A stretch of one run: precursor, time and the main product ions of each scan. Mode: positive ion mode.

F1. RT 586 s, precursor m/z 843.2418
{"mz_array": [261.221, 311.258, 355.068, 356.068, 371.100, 543.436, 545.452, 546.455, 547.468, 571.468, 572.472, 573.484, 597.482, 599.499, 601.514, 807.681, 825.690, 843.237],
 "intensity_array": [4, 3, 6, 3, 4, 4, 71, 3, 53, 100, 5, 21, 7, 37, 3, 4, 35, 6]}

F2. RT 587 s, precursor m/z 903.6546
{"mz_array": [597.768, 598.765, 603.532, 604.506, 630.513, 816.623, 821.655, 903.663],
 "intensity_array": [3, 4, 4, 2, 3, 2, 100, 40]}

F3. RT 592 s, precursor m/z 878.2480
{"mz_array": [207.032, 221.084, 223.062, 267.000, 281.051, 285.009, 297.082, 299.062, 341.017, 355.069, 359.028, 371.100, 415.034, 429.088, 445.117, 503.105, 519.136, 878.248],
 "intensity_array": [4, 5, 13, 11, 32, 4, 13, 8, 32, 100, 6, 83, 4, 48, 40, 11, 5, 87]}

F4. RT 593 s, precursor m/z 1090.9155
{"mz_array": [264.268, 628.599, 630.613, 646.606, 648.627, 791.654, 1072.902, 1073.906, 1090.907],
 "intensity_array": [3, 13, 4, 11, 3, 4, 100, 3, 70]}

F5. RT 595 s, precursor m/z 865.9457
{"mz_array": [548.485, 551.480, 552.490, 576.507, 577.509, 578.518, 591.485, 591.506, 592.507, 594.514, 604.535, 606.530, 797.659, 799.646, 805.589, 821.677, 835.659, 848.728],
 "intensity_array": [31, 70, 34, 43, 69, 54, 24, 24, 70, 27, 38, 44, 59, 25, 82, 25, 38, 100]}

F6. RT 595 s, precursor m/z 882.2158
{"mz_array": [223.067, 269.000, 281.048, 343.006, 355.068, 356.066, 357.063, 371.097, 372.106, 373.110, 374.096, 375.092, 429.079, 431.090, 447.115, 608.536, 799.662, 873.696],
 "intensity_array": [47, 40, 47, 31, 71, 89, 100, 41, 64, 41, 40, 40, 40, 57, 50, 39, 79, 62]}

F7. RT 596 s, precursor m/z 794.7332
{"mz_array": [494.426, 495.432, 496.441, 497.445, 519.437, 520.441, 521.445, 522.457, 523.459, 547.466, 548.471, 549.474, 550.488, 551.490, 575.502, 576.502, 577.504, 605.541],
 "intensity_array": [22, 37, 63, 53, 19, 77, 100, 62, 78, 18, 60, 88, 19, 27, 11, 50, 85, 11]}

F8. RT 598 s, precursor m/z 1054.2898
{"mz_array": [207.033, 221.084, 266.998, 281.051, 295.103, 299.061, 341.017, 355.068, 359.027, 369.121, 415.035, 429.086, 489.052, 503.104, 577.122, 1037.260, 1050.893, 1054.283],
 "intensity_array": [4, 18, 3, 25, 11, 9, 13, 49, 3, 8, 12, 40, 3, 39, 15, 19, 5, 100]}

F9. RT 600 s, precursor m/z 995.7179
{"mz_array": [116.968, 195.035, 649.526, 650.518, 995.724],
 "intensity_array": [4, 89, 2, 5, 100]}

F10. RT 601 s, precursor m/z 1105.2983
{"mz_array": [281.048, 299.062, 341.020, 343.018, 355.068, 356.077, 357.067, 358.063, 371.106, 372.104, 373.103, 429.089, 431.088, 432.082, 445.120, 448.119, 1086.929, 1105.292],
 "intensity_array": [3, 3, 4, 3, 6, 4, 4, 3, 6, 4, 3, 5, 4, 4, 4, 4, 11, 100]}

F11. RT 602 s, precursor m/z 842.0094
{"mz_array": [184.073, 422.422, 431.354, 509.462, 521.466, 533.446, 535.468, 547.458, 549.476, 549.499, 561.485, 561.507, 824.740, 824.773, 841.997],
 "intensity_array": [7, 6, 7, 14, 2, 2, 34, 32, 13, 5, 8, 5, 100, 6, 6]}

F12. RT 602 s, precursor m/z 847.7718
{"mz_array": [547.464, 548.471, 549.476, 550.480, 551.488, 552.494, 572.470, 573.477, 574.485, 575.491, 576.495, 577.506, 578.510, 600.504, 601.506, 602.509, 812.708, 830.714],
 "intensity_array": [25, 69, 100, 85, 30, 20, 16, 43, 78, 99, 87, 14, 12, 17, 42, 38, 11, 76]}

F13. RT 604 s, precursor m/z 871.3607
{"mz_array": [261.220, 263.235, 337.272, 571.468, 572.470, 573.482, 574.486, 575.497, 576.502, 597.482, 598.485, 599.497, 600.503, 601.513, 835.707, 853.719, 854.722],
 "intensity_array": [3, 4, 2, 18, 3, 100, 17, 29, 5, 17, 3, 73, 12, 6, 4, 32, 9]}

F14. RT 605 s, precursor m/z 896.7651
{"mz_array": [245.226, 261.220, 263.236, 319.261, 337.272, 525.462, 543.472, 597.482, 599.496, 600.526, 601.101, 601.509, 617.508, 625.511, 861.724, 879.732, 893.880, 896.758],
 "intensity_array": [4, 5, 10, 3, 9, 4, 3, 33, 100, 4, 8, 34, 4, 3, 12, 90, 7, 67]}

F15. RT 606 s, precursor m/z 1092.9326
{"mz_array": [264.267, 630.611, 632.626, 648.622, 793.665, 1074.914, 1092.923],
 "intensity_array": [4, 16, 2, 13, 2, 100, 29]}

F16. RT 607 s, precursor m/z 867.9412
{"mz_array": [337.269, 552.500, 559.450, 561.482, 573.465, 573.482, 580.507, 580.534, 585.481, 587.495, 587.512, 599.457, 599.495, 601.490, 601.524, 601.554, 841.719, 850.776],
 "intensity_array": [5, 9, 17, 100, 23, 72, 7, 11, 4, 52, 12, 7, 44, 7, 11, 11, 3, 3]}

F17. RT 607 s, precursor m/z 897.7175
{"mz_array": [261.220, 262.224, 263.236, 264.240, 337.272, 339.289, 574.486, 597.483, 598.487, 599.497, 600.500, 601.515, 602.517, 626.515, 862.728, 879.735, 880.736, 894.874],
 "intensity_array": [5, 2, 6, 3, 5, 3, 2, 33, 52, 83, 100, 33, 52, 4, 13, 5, 94, 6]}

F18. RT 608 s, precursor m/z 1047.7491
{"mz_array": [116.969, 195.036, 853.707, 853.730, 897.751, 903.746, 1047.755],
 "intensity_array": [5, 100, 4, 3, 7, 8, 83]}

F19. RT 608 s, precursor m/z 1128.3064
{"mz_array": [207.032, 221.084, 281.050, 295.102, 299.061, 341.016, 355.068, 359.027, 369.120, 415.035, 429.085, 503.103, 577.121, 651.140, 1095.247, 1111.278, 1124.674, 1128.301],
 "intensity_array": [3, 14, 16, 10, 5, 11, 34, 3, 7, 7, 38, 23, 9, 5, 3, 21, 4, 100]}

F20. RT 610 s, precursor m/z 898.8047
{"mz_array": [261.222, 263.235, 576.500, 577.502, 597.481, 598.486, 599.495, 600.502, 601.508, 602.517, 603.522, 604.532, 605.539, 625.507, 626.518, 627.521, 863.732, 881.743],
 "intensity_array": [3, 3, 4, 3, 9, 30, 63, 70, 100, 30, 34, 3, 3, 4, 3, 3, 7, 78]}

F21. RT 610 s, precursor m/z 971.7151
{"mz_array": [116.969, 195.036, 576.499, 623.489, 624.492, 625.507, 626.517, 650.500, 671.486, 821.706, 826.718, 889.722, 889.769, 911.716, 925.740, 954.645, 954.703, 971.701],
 "intensity_array": [5, 100, 9, 6, 7, 19, 17, 6, 5, 9, 5, 34, 5, 5, 6, 6, 8, 35]}

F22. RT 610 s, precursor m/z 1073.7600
{"mz_array": [116.968, 195.035, 927.731, 1038.257, 1070.535],
 "intensity_array": [8, 100, 4, 3, 5]}

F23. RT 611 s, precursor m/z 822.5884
{"mz_array": [521.454, 522.457, 523.463, 524.472, 525.474, 547.468, 548.471, 549.477, 550.487, 551.489, 575.497, 576.503, 577.505, 578.520, 579.523, 604.530, 605.535, 805.715],
 "intensity_array": [9, 20, 34, 45, 34, 32, 97, 100, 79, 60, 22, 68, 62, 5, 4, 3, 3, 5]}

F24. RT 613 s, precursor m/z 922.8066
{"mz_array": [287.235, 313.251, 337.272, 339.287, 573.482, 575.498, 577.506, 597.482, 599.499, 601.514, 623.499, 625.514, 627.529, 649.512, 651.529, 887.743, 905.751, 919.815],
 "intensity_array": [5, 11, 7, 6, 7, 81, 5, 5, 34, 77, 62, 92, 10, 40, 27, 9, 100, 4]}

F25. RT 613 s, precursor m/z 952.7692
{"mz_array": [281.051, 341.017, 355.067, 356.075, 371.098, 429.082, 445.112, 549.492, 574.470, 575.503, 670.473, 807.714, 849.523, 852.673, 852.711, 870.673, 892.631, 935.769],
 "intensity_array": [23, 25, 79, 21, 55, 24, 26, 29, 18, 30, 14, 20, 20, 14, 24, 20, 60, 100]}

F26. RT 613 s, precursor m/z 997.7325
{"mz_array": [116.969, 195.035, 573.478, 851.698, 980.645, 980.686, 980.766, 997.728],
 "intensity_array": [3, 100, 2, 5, 4, 2, 2, 55]}

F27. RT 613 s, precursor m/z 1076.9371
{"mz_array": [264.268, 427.304, 614.618, 632.628, 650.638, 1058.920, 1076.927],
 "intensity_array": [5, 4, 5, 19, 4, 100, 56]}

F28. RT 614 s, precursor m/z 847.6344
{"mz_array": [263.236, 547.468, 548.471, 549.484, 550.487, 551.500, 552.501, 573.483, 574.487, 575.499, 576.502, 577.513, 578.518, 601.514, 602.518, 812.711, 829.725, 830.723],
 "intensity_array": [4, 23, 32, 59, 79, 3, 5, 63, 94, 67, 100, 3, 5, 13, 24, 4, 2, 20]}

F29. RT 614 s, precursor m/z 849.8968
{"mz_array": [547.469, 548.472, 549.477, 550.485, 551.491, 552.494, 553.507, 573.484, 574.486, 575.491, 576.497, 577.506, 578.508, 602.519, 603.521, 604.523, 832.731, 847.027],
 "intensity_array": [4, 15, 31, 51, 63, 46, 4, 9, 41, 84, 100, 78, 66, 7, 16, 15, 25, 4]}

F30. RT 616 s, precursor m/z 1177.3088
{"mz_array": [223.059, 281.047, 299.082, 341.021, 355.068, 356.066, 357.062, 371.098, 372.098, 373.099, 429.081, 430.092, 431.085, 445.117, 446.121, 447.107, 519.137, 1177.308],
 "intensity_array": [5, 6, 5, 6, 20, 7, 8, 23, 8, 11, 15, 6, 6, 19, 7, 7, 8, 100]}

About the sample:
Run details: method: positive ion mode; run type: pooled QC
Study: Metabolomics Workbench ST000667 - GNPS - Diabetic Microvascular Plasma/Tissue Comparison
